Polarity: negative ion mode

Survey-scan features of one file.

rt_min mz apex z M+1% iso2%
17.75 1123.863 9.1e1 - - -
17.75 711.525 7.9e1 - - -
17.75 117.929 7.2e1 - - -
17.76 1136.865 1.1e2 - - -
17.76 1143.830 6.9e1 - - -
17.77 613.433 2.5e2 1 50 -
17.77 1035.784 1.1e2 - - -
17.77 805.623 1.1e2 - - -
17.77 1197.898 9.1e1 1 62 -
17.77 466.351 8.7e1 - - -
17.78 1050.802 1.2e2 1 51 -
17.78 979.780 1.1e2 - - -
17.78 929.702 9.0e1 - - -
17.78 1150.874 8.1e1 - - -
17.78 1143.849 6.9e1 - - -
17.78 1117.851 6.8e1 - - -
17.78 1161.872 7.1e1 - - -
17.79 966.802 1.5e2 - - -
17.79 872.666 1.1e2 1 73 -
17.79 1145.860 6.6e1 - - -
17.82 190.930 6.8e2 - - -
17.82 200.925 4.3e2 - - -
17.82 578.715 3.0e2 - - -
17.82 188.899 2.4e2 - - -
17.82 580.711 2.1e2 - - -
17.82 691.638 2.1e2 - - -
17.82 461.793 1.8e2 - - -
17.82 728.628 1.6e2 - - -
17.82 387.797 1.5e2 - - -
17.82 759.601 1.5e2 - - -
17.82 703.630 1.1e2 - - -
17.82 417.802 1.1e2 - - -
17.82 586.712 9.3e1 - - -
17.82 817.573 7.6e1 - - -
17.83 146.940 3.4e2 - - -
17.83 533.723 1.7e2 - - -
17.83 274.863 1.6e2 - - -
17.83 418.795 9.9e1 - - -
17.83 742.578 9.5e1 - - -
17.83 537.722 1.6e2 - - -
